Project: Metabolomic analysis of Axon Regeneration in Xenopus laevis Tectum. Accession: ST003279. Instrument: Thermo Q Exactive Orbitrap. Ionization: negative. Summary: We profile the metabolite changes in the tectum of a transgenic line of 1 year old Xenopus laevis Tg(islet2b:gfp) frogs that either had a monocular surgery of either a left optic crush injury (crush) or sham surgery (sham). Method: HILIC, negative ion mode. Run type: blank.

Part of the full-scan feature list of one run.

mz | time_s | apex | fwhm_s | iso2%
278.9504 | 804 | 9.2e2 | 25 | -
138.9200 | 804 | 6.9e2 | 15 | -
128.9586 | 805 | 1.2e4 | 18 | -
119.0339 | 805 | 1.1e4 | 37 | -
94.9893 | 805 | 7.3e3 | 16 | -
107.9927 | 805 | 5.4e3 | 19 | -
96.9864 | 805 | 2.8e3 | 15 | -
80.9732 | 805 | 1.8e3 | 11 | -
87.7207 | 805 | 9.4e2 | 35 | -
219.8450 | 807 | 2.1e3 | 15 | -
384.1609 | 807 | 7.9e2 | 15 | -
181.8992 | 810 | 1.5e3 | 25 | -
215.8683 | 810 | 1.2e3 | 42 | -
145.0497 | 810 | 7.2e2 | 12 | -
119.9969 | 810 | 7.0e2 | 13 | -
94.0094 | 810 | 4.1e2 | 19 | -
441.6816 | 814 | 2.1e4 | 17 | -
164.8386 | 814 | 1.3e4 | 11 | -
134.8936 | 814 | 9.7e3 | 12 | -
125.8992 | 814 | 5.3e3 | 24 | -
383.1575 | 814 | 3.8e3 | 25 | -
206.0125 | 814 | 2.4e3 | 21 | -
70.9448 | 814 | 2.3e3 | 12 | -
72.9418 | 814 | 2.3e3 | 12 | -
172.0913 | 814 | 2.2e3 | 14 | -
162.9021 | 814 | 1.9e3 | 11 | -
172.0833 | 814 | 1.6e3 | 12 | -
163.9879 | 814 | 1.4e3 | 11 | -
171.8309 | 814 | 1.4e3 | 32 | -
230.0072 | 814 | 1.3e3 | 18 | -
270.0654 | 814 | 1.3e3 | 43 | -
211.8305 | 814 | 1.1e3 | 63 | -
126.9040 | 814 | 9.6e2 | 28 | -
423.2075 | 814 | 6.5e2 | 15 | -
223.8493 | 815 | 1.4e4 | 9 | -
123.9010 | 815 | 1.3e4 | 8 | -
443.6787 | 815 | 1.3e4 | 8 | -
127.0003 | 815 | 1.2e4 | 9 | -
209.8335 | 815 | 1.2e4 | 8 | -
437.6877 | 815 | 1.0e4 | 27 | -
136.8610 | 815 | 1.0e4 | 8 | -
93.0067 | 815 | 9.2e3 | 25 | -
187.8604 | 815 | 8.8e3 | 19 | -
140.9118 | 815 | 8.3e3 | 9 | -
469.7129 | 815 | 7.7e3 | 16 | -
203.7987 | 815 | 7.4e3 | 8 | -
214.1347 | 815 | 7.2e3 | 8 | -
253.8270 | 815 | 6.4e3 | 16 | -
129.9748 | 815 | 6.2e3 | 8 | -
413.6503 | 815 | 6.0e3 | 8 | -
169.8733 | 815 | 6.0e3 | 30 | -
256.8220 | 815 | 5.8e3 | 20 | 90
467.7158 | 815 | 5.3e3 | 27 | -
166.8342 | 815 | 5.1e3 | 16 | -
261.8135 | 815 | 5.0e3 | 22 | -
471.7099 | 815 | 4.9e3 | 16 | -
170.9436 | 815 | 4.6e3 | 15 | -
138.8592 | 815 | 4.6e3 | 12 | -
179.8413 | 815 | 4.4e3 | 11 | -
445.6757 | 815 | 4.4e3 | 24 | -
171.8703 | 815 | 4.2e3 | 11 | -
203.9468 | 815 | 4.2e3 | 25 | -
231.9316 | 815 | 4.1e3 | 16 | -
222.0802 | 815 | 3.9e3 | 24 | -
228.9939 | 815 | 3.9e3 | 65 | -
236.0869 | 815 | 3.8e3 | 9 | -
113.9879 | 815 | 3.6e3 | 27 | -
152.8829 | 815 | 3.5e3 | 31 | -
150.8858 | 815 | 3.5e3 | 29 | -
221.8422 | 815 | 3.2e3 | 12 | -
415.6474 | 815 | 3.1e3 | 14 | -
238.9317 | 815 | 3.0e3 | 29 | -
197.0379 | 815 | 3.0e3 | 11 | -
279.8668 | 815 | 3.0e3 | 39 | -
265.8512 | 815 | 3.0e3 | 16 | -
203.8440 | 815 | 2.9e3 | 39 | -
217.8599 | 815 | 2.8e3 | 22 | -
267.8483 | 815 | 2.6e3 | 20 | -
264.9347 | 815 | 2.5e3 | 9 | -
168.8314 | 815 | 2.4e3 | 11 | -
465.7190 | 815 | 2.4e3 | 40 | -
80.9729 | 815 | 2.4e3 | 9 | -
146.9650 | 815 | 2.3e3 | 32 | -
154.8977 | 815 | 2.3e3 | 25 | -
172.9406 | 815 | 2.3e3 | 19 | -
473.7070 | 815 | 2.2e3 | 22 | -
157.8621 | 815 | 2.2e3 | 9 | -
174.0940 | 815 | 2.2e3 | 8 | -
185.8861 | 815 | 2.1e3 | 11 | -
127.8963 | 815 | 2.0e3 | 22 | -
189.8609 | 815 | 1.9e3 | 39 | -
135.0749 | 815 | 1.9e3 | 16 | -
223.7985 | 815 | 1.8e3 | 14 | -
154.9179 | 815 | 1.8e3 | 9 | -
245.9474 | 815 | 1.8e3 | 20 | -
233.9182 | 815 | 1.7e3 | 7 | -
260.8163 | 815 | 1.7e3 | 20 | -
384.9358 | 815 | 1.7e3 | 31 | -
409.6566 | 815 | 1.7e3 | 14 | -
186.8636 | 815 | 1.6e3 | 17 | -
225.8464 | 815 | 1.5e3 | 16 | -
284.0811 | 815 | 1.5e3 | 60 | -
186.8863 | 815 | 1.4e3 | 7 | -
192.0509 | 815 | 1.4e3 | 48 | -
187.1065 | 815 | 1.3e3 | 32 | -
172.8705 | 815 | 1.3e3 | 56 | -
417.6444 | 815 | 1.3e3 | 37 | -
91.8757 | 815 | 1.3e3 | 31 | -
447.6728 | 815 | 1.3e3 | 14 | -
231.9211 | 815 | 1.3e3 | 25 | -
229.8295 | 815 | 1.3e3 | 28 | -
252.1088 | 815 | 1.2e3 | 70 | -
263.1153 | 815 | 1.1e3 | 60 | -
144.9060 | 815 | 1.0e3 | 39 | -
154.8799 | 815 | 9.4e2 | 39 | -
249.0994 | 815 | 8.9e2 | 22 | -
119.9928 | 815 | 8.7e2 | 31 | -
208.9342 | 815 | 8.6e2 | 25 | -
240.9287 | 815 | 8.1e2 | 42 | -
435.6922 | 815 | 8.1e2 | 41 | -
293.0896 | 815 | 7.0e2 | 19 | -
135.9120 | 815 | 6.1e2 | 17 | -
87.7226 | 821 | 7.7e2 | 42 | -
789.4931 | 821 | 6.9e2 | 20 | -
188.8970 | 823 | 7.9e3 | 15 | -
199.8107 | 823 | 1.4e3 | 21 | -
87.7243 | 823 | 9.8e2 | 34 | -
91.8759 | 823 | 8.1e2 | 22 | -
321.1031 | 823 | 5.2e2 | 14 | -
134.8937 | 824 | 1.7e4 | 10 | -
174.8389 | 824 | 1.3e3 | 37 | -
381.1605 | 826 | 1.3e4 | 18 | -
123.9010 | 826 | 1.1e4 | 18 | -
140.9118 | 826 | 9.1e3 | 12 | -
135.9700 | 826 | 6.7e3 | 7 | -
136.8907 | 826 | 6.1e3 | 8 | -
190.8940 | 826 | 6.1e3 | 13 | -
197.8026 | 826 | 4.7e3 | 10 | -
125.8981 | 826 | 3.4e3 | 34 | -
172.0832 | 826 | 2.3e3 | 13 | -
174.0940 | 826 | 2.2e3 | 12 | -
240.0047 | 826 | 2.1e3 | 9 | -
121.9430 | 826 | 2.0e3 | 20 | -
199.8096 | 826 | 1.8e3 | 12 | -
150.9407 | 826 | 1.8e3 | 16 | -
114.9888 | 826 | 1.5e3 | 17 | -
195.8160 | 826 | 1.4e3 | 17 | -
260.1407 | 826 | 1.4e3 | 22 | -
201.0321 | 826 | 1.3e3 | 15 | -
181.8368 | 826 | 1.2e3 | 31 | -
219.8006 | 826 | 1.0e3 | 29 | -
181.8384 | 826 | 1.0e3 | 17 | -
210.8419 | 826 | 8.9e2 | 17 | -
340.6836 | 826 | 8.2e2 | 12 | -
225.7957 | 826 | 8.0e2 | 13 | -
267.9531 | 826 | 7.8e2 | 12 | -
200.8680 | 826 | 7.1e2 | 13 | -
297.8694 | 826 | 6.9e2 | 12 | -
228.0644 | 826 | 6.7e2 | 13 | -
323.9116 | 826 | 6.3e2 | 16 | -
208.8368 | 826 | 6.2e2 | 12 | -
184.0377 | 826 | 6.0e2 | 13 | -
195.8831 | 826 | 5.6e2 | 12 | -
180.9725 | 827 | 1.5e4 | 15 | -
196.8109 | 827 | 1.3e4 | 9 | -
200.1189 | 827 | 7.0e3 | 18 | -
119.9459 | 827 | 5.8e3 | 18 | -
142.9089 | 827 | 5.1e3 | 18 | -
116.0028 | 827 | 5.0e3 | 18 | -
236.0959 | 827 | 3.4e3 | 18 | -
105.0175 | 827 | 3.3e3 | 10 | -
177.8442 | 827 | 3.1e3 | 15 | -
256.9944 | 827 | 3.0e3 | 17 | -
254.9973 | 827 | 2.4e3 | 18 | -
258.9914 | 827 | 2.2e3 | 17 | -
108.9008 | 827 | 1.8e3 | 13 | -
96.9209 | 827 | 1.8e3 | 39 | -
89.0232 | 827 | 1.2e3 | 47 | -
87.7232 | 827 | 9.1e2 | 26 | -
259.9632 | 827 | 8.8e2 | 13 | -
235.9152 | 827 | 8.8e2 | 13 | -
276.9920 | 827 | 8.6e2 | 10 | -
277.1309 | 827 | 7.3e2 | 12 | -
148.9499 | 827 | 6.9e2 | 13 | -
442.6826 | 827 | 6.4e2 | 24 | -
259.8236 | 827 | 5.6e2 | 10 | -
92.9268 | 830 | 1.9e4 | 8 | -
94.9239 | 830 | 1.2e4 | 7 | -
107.9927 | 830 | 7.9e3 | 7 | -
94.9893 | 830 | 6.2e3 | 8 | -
91.0042 | 830 | 4.2e3 | 5 | -
126.9349 | 830 | 2.7e3 | 31 | -
135.8938 | 830 | 2.6e3 | 12 | -
144.0343 | 830 | 2.1e3 | 17 | -
88.0028 | 830 | 2.1e3 | 42 | -
91.0048 | 830 | 1.9e3 | 8 | -
146.0314 | 830 | 1.5e3 | 31 | -
90.9791 | 830 | 1.4e3 | 12 | -
165.9850 | 830 | 1.2e3 | 15 | -
246.1249 | 830 | 1.1e3 | 29 | -
119.9969 | 830 | 9.9e2 | 15 | -
215.1380 | 830 | 7.9e2 | 31 | -
252.0388 | 830 | 4.8e2 | 12 | -
70.6064 | 830 | 3.6e2 | 15 | -
128.9586 | 831 | 1.2e4 | 8 | -
75.0075 | 831 | 1.4e3 | 8 | -
96.9686 | 831 | 9.6e2 | 8 | -
194.9054 | 831 | 9.5e2 | 15 | -
221.8003 | 831 | 8.9e2 | 13 | -
218.9650 | 831 | 6.0e2 | 10 | -
159.8687 | 831 | 4.4e2 | 10 | -
196.9465 | 833 | 2.8e3 | 14 | -
146.9651 | 833 | 2.8e3 | 10 | -
220.8141 | 833 | 9.7e2 | 13 | -
97.9639 | 833 | 5.3e2 | 17 | -
258.0467 | 834 | 1.8e4 | 18 | -
221.8522 | 834 | 1.5e4 | 5 | -
259.8164 | 834 | 1.4e4 | 5 | -
136.8907 | 834 | 1.0e4 | 6 | -
116.9274 | 834 | 9.6e3 | 6 | -
186.1031 | 834 | 9.6e3 | 17 | -
148.0065 | 834 | 9.2e3 | 18 | -
144.9226 | 834 | 7.9e3 | 17 | -
153.8677 | 834 | 7.9e3 | 6 | -
182.0220 | 834 | 7.5e3 | 16 | -
166.9148 | 834 | 6.7e3 | 17 | -
167.8360 | 834 | 6.6e3 | 15 | -
169.8328 | 834 | 6.0e3 | 15 | -
421.2271 | 834 | 5.8e3 | 20 | -
167.9310 | 834 | 5.3e3 | 17 | -
155.8648 | 834 | 5.1e3 | 6 | -
173.0844 | 834 | 4.5e3 | 18 | -
383.1576 | 834 | 4.4e3 | 17 | -
117.9999 | 834 | 3.9e3 | 17 | -
197.8031 | 834 | 3.9e3 | 13 | -
278.0733 | 834 | 3.7e3 | 17 | -
168.9119 | 834 | 3.7e3 | 18 | -
250.1118 | 834 | 3.5e3 | 18 | -
197.0380 | 834 | 3.5e3 | 17 | -
280.0703 | 834 | 3.4e3 | 18 | -
118.9297 | 834 | 3.1e3 | 18 | -
199.0350 | 834 | 3.0e3 | 29 | -
230.0072 | 834 | 2.9e3 | 15 | -
184.0190 | 834 | 2.9e3 | 17 | -
171.8315 | 834 | 2.9e3 | 6 | -
211.9731 | 834 | 2.6e3 | 6 | -
382.1638 | 834 | 2.2e3 | 37 | -
298.0967 | 834 | 2.2e3 | 54 | -
163.9879 | 834 | 1.9e3 | 17 | -
169.9281 | 834 | 1.9e3 | 18 | -
145.9489 | 834 | 1.7e3 | 6 | -
238.0930 | 834 | 1.5e3 | 13 | -
307.9904 | 834 | 1.4e3 | 12 | -
168.9887 | 834 | 1.1e3 | 17 | -
126.9040 | 834 | 1.1e3 | 10 | -
423.2076 | 834 | 1.1e3 | 13 | -
391.1893 | 834 | 1.0e3 | 10 | -
145.9227 | 834 | 8.0e2 | 12 | -
240.0645 | 834 | 7.7e2 | 18 | -
178.8148 | 834 | 6.7e2 | 10 | -
211.0584 | 834 | 6.4e2 | 13 | -
94.9239 | 836 | 6.4e3 | 8 | -
789.5033 | 836 | 1.1e3 | 35 | -
164.8358 | 841 | 5.0e3 | 6 | -
87.7285 | 846 | 6.6e2 | 17 | -
381.1605 | 847 | 1.9e4 | 9 | 27
116.9275 | 847 | 1.9e4 | 10 | -
136.8908 | 847 | 1.8e4 | 5 | -
128.9586 | 847 | 1.8e4 | 5 | -
127.0003 | 847 | 1.8e4 | 7 | -
421.2272 | 847 | 1.7e4 | 7 | -
248.9606 | 847 | 1.6e4 | 9 | -
153.8678 | 847 | 1.6e4 | 5 | -
148.0065 | 847 | 1.5e4 | 9 | -
119.9459 | 847 | 1.3e4 | 7 | -
186.1032 | 847 | 1.3e4 | 10 | -
190.8941 | 847 | 1.2e4 | 12 | -
129.9748 | 847 | 1.1e4 | 7 | -
142.9088 | 847 | 9.7e3 | 8 | -
166.9149 | 847 | 9.5e3 | 15 | -
214.1347 | 847 | 9.3e3 | 10 | -
155.8648 | 847 | 9.0e3 | 10 | -
155.8733 | 847 | 7.3e3 | 7 | -
168.9119 | 847 | 7.2e3 | 5 | -
280.0703 | 847 | 6.9e3 | 9 | -
194.9883 | 847 | 6.8e3 | 7 | -
146.9651 | 847 | 6.7e3 | 8 | -
316.9481 | 847 | 6.4e3 | 7 | -
236.0959 | 847 | 6.0e3 | 9 | -
135.8937 | 847 | 5.8e3 | 8 | -
197.8024 | 847 | 5.8e3 | 8 | -
262.9764 | 847 | 5.5e3 | 8 | -
197.0380 | 847 | 5.4e3 | 10 | -
199.0351 | 847 | 5.3e3 | 12 | -
138.8592 | 847 | 5.0e3 | 8 | -
264.9347 | 847 | 4.8e3 | 7 | -
196.9466 | 847 | 4.6e3 | 8 | -
121.9430 | 847 | 4.5e3 | 8 | -
240.0047 | 847 | 4.5e3 | 8 | -
325.1847 | 847 | 4.2e3 | 10 | -
330.9640 | 847 | 4.1e3 | 18 | -
211.9731 | 847 | 3.8e3 | 7 | -
162.9021 | 847 | 3.8e3 | 13 | -
238.9317 | 847 | 3.8e3 | 13 | -
282.0674 | 847 | 3.5e3 | 12 | -
184.0191 | 847 | 3.5e3 | 15 | -
242.0018 | 847 | 3.2e3 | 25 | -
384.9358 | 847 | 2.9e3 | 7 | -
172.8419 | 847 | 2.8e3 | 12 | -
231.0709 | 847 | 2.8e3 | 15 | -
332.9223 | 847 | 2.7e3 | 13 | -
127.8963 | 847 | 2.5e3 | 8 | -
197.8012 | 847 | 2.4e3 | 10 | -
339.2002 | 847 | 2.4e3 | 12 | -
172.9406 | 847 | 2.3e3 | 12 | -
328.0552 | 847 | 2.2e3 | 13 | -
110.8979 | 847 | 2.1e3 | 14 | -
168.8314 | 847 | 2.1e3 | 8 | -
120.9268 | 847 | 2.1e3 | 12 | -
195.8154 | 847 | 2.0e3 | 8 | -
192.0195 | 847 | 2.0e3 | 10 | -
154.8679 | 847 | 2.0e3 | 7 | -
174.8389 | 847 | 2.0e3 | 10 | -
214.0485 | 847 | 1.9e3 | 15 | -
163.8966 | 847 | 1.8e3 | 13 | -
306.9196 | 847 | 1.7e3 | 18 | -
228.9028 | 847 | 1.7e3 | 10 | -
137.8909 | 847 | 1.7e3 | 20 | -
172.0818 | 847 | 1.6e3 | 10 | -
157.8705 | 847 | 1.5e3 | 17 | -
186.9177 | 847 | 1.1e3 | 24 | -
254.9058 | 847 | 1.1e3 | 20 | -
252.9475 | 847 | 1.0e3 | 20 | -
300.0943 | 847 | 9.4e2 | 10 | -
165.8356 | 847 | 7.3e2 | 8 | -
92.0058 | 849 | 2.1e4 | 5 | -
92.9268 | 849 | 2.0e4 | 5 | -
161.8415 | 849 | 1.9e4 | 7 | -
159.8444 | 849 | 1.9e4 | 9 | -
188.8970 | 849 | 1.9e4 | 16 | -
164.8354 | 849 | 1.7e4 | 7 | -
259.8165 | 849 | 1.7e4 | 9 | -
119.0339 | 849 | 1.6e4 | 7 | -
123.9010 | 849 | 1.5e4 | 7 | -
102.9556 | 849 | 1.4e4 | 5 | -
162.8417 | 849 | 1.3e4 | 7 | -
94.9239 | 849 | 1.1e4 | 7 | -
136.8610 | 849 | 1.1e4 | 7 | -
182.0220 | 849 | 9.6e3 | 9 | -
107.9927 | 849 | 8.8e3 | 7 | -
209.8335 | 849 | 8.7e3 | 7 | -
93.0067 | 849 | 8.7e3 | 5 | -
116.0029 | 849 | 8.6e3 | 7 | -
223.8493 | 849 | 8.6e3 | 7 | -
200.1189 | 849 | 8.6e3 | 10 | -
94.9894 | 849 | 7.5e3 | 8 | -
203.7987 | 849 | 6.0e3 | 10 | -
163.8385 | 849 | 5.9e3 | 9 | -
125.8992 | 849 | 5.8e3 | 9 | -
439.6847 | 849 | 5.7e3 | 7 | -
441.6817 | 849 | 5.6e3 | 7 | -
117.9999 | 849 | 5.5e3 | 9 | -
170.9436 | 849 | 5.4e3 | 7 | -
256.9943 | 849 | 5.4e3 | 10 | -
222.0802 | 849 | 5.1e3 | 10 | -
173.0844 | 849 | 5.0e3 | 10 | -
164.8373 | 849 | 4.8e3 | 7 | -
118.9297 | 849 | 4.7e3 | 10 | -
152.8829 | 849 | 4.5e3 | 8 | -
443.6788 | 849 | 4.2e3 | 7 | -
166.8343 | 849 | 4.1e3 | 8 | -
278.0733 | 849 | 4.0e3 | 8 | -
169.8733 | 849 | 4.0e3 | 7 | -
150.8858 | 849 | 3.9e3 | 9 | -
125.8981 | 849 | 3.9e3 | 10 | -
70.9448 | 849 | 3.5e3 | 7 | -
158.8459 | 849 | 3.4e3 | 9 | -
177.8442 | 849 | 3.3e3 | 8 | -
253.8270 | 849 | 3.3e3 | 8 | -
254.9974 | 849 | 3.2e3 | 10 | -
256.8221 | 849 | 3.1e3 | 7 | -
231.9316 | 849 | 3.0e3 | 12 | -
144.0343 | 849 | 2.8e3 | 7 | -
72.9418 | 849 | 2.6e3 | 7 | -
108.9008 | 849 | 2.6e3 | 7 | -
311.1690 | 849 | 2.4e3 | 10 | -
150.9407 | 849 | 2.4e3 | 12 | -
163.9880 | 849 | 2.4e3 | 9 | -
174.0941 | 849 | 2.3e3 | 15 | -
115.0026 | 849 | 2.3e3 | 8 | -
174.9555 | 849 | 2.2e3 | 9 | -
88.0028 | 849 | 2.1e3 | 7 | -
437.6876 | 849 | 2.1e3 | 8 | -
179.9022 | 849 | 2.0e3 | 9 | -
166.8324 | 849 | 2.0e3 | 7 | -
189.9311 | 849 | 2.0e3 | 8 | -
130.9556 | 849 | 1.8e3 | 8 | -
105.9593 | 849 | 1.8e3 | 8 | -
169.8628 | 849 | 1.8e3 | 14 | -
154.8800 | 849 | 1.7e3 | 13 | -
